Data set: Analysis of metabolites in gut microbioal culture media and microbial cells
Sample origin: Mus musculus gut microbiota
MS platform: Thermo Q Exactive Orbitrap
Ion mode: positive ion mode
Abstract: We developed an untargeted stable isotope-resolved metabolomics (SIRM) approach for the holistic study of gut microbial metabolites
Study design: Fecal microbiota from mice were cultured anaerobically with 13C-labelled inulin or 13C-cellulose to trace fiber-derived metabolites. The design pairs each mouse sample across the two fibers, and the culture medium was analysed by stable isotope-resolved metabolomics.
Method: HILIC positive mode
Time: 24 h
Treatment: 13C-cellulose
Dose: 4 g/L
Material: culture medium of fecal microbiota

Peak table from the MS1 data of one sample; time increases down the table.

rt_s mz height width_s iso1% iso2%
61 100.076 2.0e7 7 5 -
62 74.097 3.5e8 7 0 -
62 139.123 4.7e7 5 - -
62 167.154 3.2e7 5 - -
62 111.092 2.0e7 3 6 -
62 102.128 1.8e7 5 - -
62 75.100 1.6e7 5 2 -
62 113.107 1.6e7 5 - -
62 99.092 1.6e7 4 5 -
62 72.082 1.3e7 4 4 9
62 184.180 7.4e6 5 - -
62 157.133 6.6e6 5 - -
62 114.091 6.5e6 5 7 2
63 145.170 6.2e6 7 - -
65 212.095 8.7e6 10 8 -
66 74.097 6.4e7 4 - -
69 72.081 7.6e6 12 - -
76 74.097 4.4e7 8 - -
82 74.097 3.3e7 5 - -
83 74.097 2.6e7 3 - -
118 316.284 7.4e6 10 21 -
120 299.258 3.2e7 11 21 3
120 271.226 9.9e6 14 20 -
120 281.247 9.5e6 11 18 -
120 332.329 7.9e6 10 - -
121 315.302 6.7e7 13 - -
121 297.292 5.2e7 13 - -
121 314.299 2.1e7 13 - -
121 296.289 1.7e7 13 - -
121 279.232 6.9e6 14 18 -
122 317.318 6.4e7 11 - -
122 299.307 3.8e7 11 - -
122 333.313 3.1e7 11 - -
122 316.315 1.9e7 11 - -
122 281.297 1.1e7 11 - -
122 332.309 1.0e7 11 - -
122 294.273 7.6e6 14 - -
122 348.324 7.0e6 11 - -
124 335.328 3.3e7 10 - -
124 313.287 3.1e7 16 - -
124 295.276 2.4e7 13 - -
124 298.304 1.2e7 13 - -
124 334.325 1.0e7 10 - -
124 312.283 1.0e7 16 - -
124 267.254 9.1e6 10 - -
125 536.165 2.5e8 13 50 31
125 610.183 1.1e8 14 55 40
125 303.275 5.8e7 9 - -
125 285.264 3.9e7 9 - -
125 595.348 2.1e7 9 39 7
125 302.272 1.9e7 9 - -
125 462.146 1.8e7 11 38 22
125 331.297 1.7e7 11 - -
125 311.271 1.7e7 17 - -
125 406.294 1.4e7 11 33 -
125 284.261 1.2e7 9 - -
125 329.282 1.1e7 16 - -
125 327.266 9.6e6 19 - -
125 309.256 8.7e6 16 - -
125 261.123 8.2e6 9 18 -
125 117.128 6.4e6 16 - -
125 67.798 6.3e6 13 - -
125 293.261 6.1e6 19 - -
125 330.294 6.1e6 11 - -
127 287.280 8.7e7 10 - -
127 269.270 8.7e7 10 - -
127 408.310 3.5e7 10 29 -
127 593.332 3.5e7 10 32 -
127 286.277 3.0e7 10 - -
127 268.266 2.8e7 10 - -
127 305.291 2.8e7 10 - -
127 251.259 2.2e7 10 - -
127 684.201 1.4e7 14 66 51
127 304.287 9.6e6 10 - -
127 223.063 9.0e6 13 - -
127 207.178 9.0e6 13 - -
127 250.256 7.3e6 10 - -
127 281.051 6.5e6 11 - -
127 233.249 5.8e6 10 - -
128 391.284 5.6e7 10 27 21
128 366.334 2.1e7 9 - -
128 591.317 1.2e7 10 34 -
128 373.273 1.2e7 10 27 -
128 351.323 1.1e7 9 - -
128 448.285 8.1e6 11 - -
128 365.331 6.6e6 9 - -
130 349.308 8.3e6 10 - -
130 364.318 6.9e6 10 - -
131 410.326 2.1e7 9 27 4
131 357.278 1.8e7 10 27 -
131 556.529 6.5e6 19 36 -
131 236.128 6.1e6 9 - -
132 202.144 1.3e7 7 15 25
132 307.201 1.3e7 7 23 8
132 432.237 8.8e6 9 28 -
132 132.102 6.6e6 26 - -
132 303.170 6.5e6 10 20 -
134 387.180 4.9e7 9 24 3
134 404.206 3.8e7 9 22 4
134 305.186 2.2e7 7 23 5
134 180.102 2.1e7 7 13 -
134 316.212 1.4e7 7 16 -
134 165.091 1.1e7 10 11 -
134 429.372 6.3e6 11 - -
135 188.074 8.1e6 6 - -
135 281.196 7.2e6 7 - -
135 251.185 6.2e6 7 - -
137 426.321 7.7e6 7 26 -
137 188.128 6.8e6 10 12 27
137 328.223 6.5e6 7 - -
137 237.169 6.4e6 7 - -
137 231.170 5.9e6 9 - -
138 366.213 2.2e7 7 19 -
138 316.186 1.5e7 6 15 -
138 360.687 1.4e7 7 31 -
138 116.071 9.8e6 7 - -
138 223.154 7.1e6 7 - -
138 247.107 6.4e6 7 - -
140 229.154 1.7e7 9 12 -
140 315.043 1.3e7 7 15 -
140 263.139 7.6e6 7 16 -
140 242.113 7.5e6 7 - -
140 174.112 7.4e6 7 - -
141 214.050 2.7e7 9 12 -
141 190.107 6.4e6 10 - -
142 275.106 1.1e7 10 13 16
142 215.139 9.2e6 16 12 -
142 278.116 8.4e6 9 - -
142 146.027 6.7e6 11 - -
142 158.081 6.1e6 13 11 -
144 230.113 3.6e7 10 9 2
144 261.090 6.7e6 10 - -
145 242.149 3.0e7 13 11 -
145 225.123 1.0e7 14 13 -
145 208.154 9.1e6 11 6 -
147 229.100 1.2e8 13 11 4
147 211.144 1.1e8 14 12 -
147 245.128 9.4e7 13 16 1
147 197.128 8.3e7 13 11 -
147 181.097 2.7e7 14 11 -
147 245.095 1.4e7 11 12 5
147 195.113 1.2e7 19 10 5
147 582.323 1.2e7 11 31 6
148 192.159 6.3e7 13 9 -
148 89.108 8.5e6 40 - -
148 176.092 5.9e6 16 - -
150 251.150 1.2e8 13 12 1
150 238.099 6.5e7 26 15 32
150 228.134 2.3e7 13 11 -
150 211.108 9.5e6 13 14 -
150 156.138 7.9e6 14 9 -
151 261.123 1.5e8 14 15 1
151 169.097 4.4e7 17 9 -
151 199.107 4.1e7 14 11 -
151 255.145 1.2e7 13 11 -
151 238.118 8.1e6 13 12 -
151 201.123 6.2e6 16 10 -
152 237.134 8.3e6 13 11 -
154 235.119 1.8e8 13 12 1
155 144.048 5.9e7 20 6 4
155 100.076 1.6e7 7 - -
157 155.081 1.5e7 13 9 -
158 185.092 2.4e7 11 9 -
158 167.093 1.4e7 10 7 -
160 141.066 1.8e8 14 7 1
160 123.055 5.6e7 14 6 -
160 212.095 7.6e6 41 7 -
162 72.081 1.3e7 40 4 -
165 166.086 3.8e7 24 10 1
165 120.081 1.9e7 24 8 -
167 74.097 1.2e7 20 - -
170 183.091 7.7e6 23 - -
174 100.076 1.4e7 7 - -
180 74.097 1.8e7 6 - -
180 86.097 1.2e7 10 - -
187 74.097 1.8e7 7 - -
191 74.097 2.0e7 6 - -
207 74.097 2.7e7 37 4 -
212 345.053 6.1e6 16 14 4
214 408.310 1.1e7 23 26 4
218 287.280 4.8e7 13 - -
218 269.269 4.5e7 13 - -
218 305.290 1.6e7 13 - -
218 286.277 1.5e7 13 - -
218 268.266 1.5e7 13 - -
218 436.385 1.4e7 13 8 -
218 251.259 1.1e7 13 - -
218 138.091 8.6e6 7 - -
220 188.128 6.0e6 13 13 -
224 391.283 3.6e7 14 25 4
224 522.378 1.3e7 19 33 6
224 138.091 1.2e7 10 8 -
224 373.273 6.8e6 14 29 4
225 192.159 2.1e7 14 10 -
225 122.097 8.9e6 26 10 -
227 188.074 1.6e7 9 10 4
227 231.170 1.4e7 11 12 -
227 366.334 1.4e7 9 - -
227 351.323 7.8e6 9 - -
228 147.055 1.1e7 7 9 -
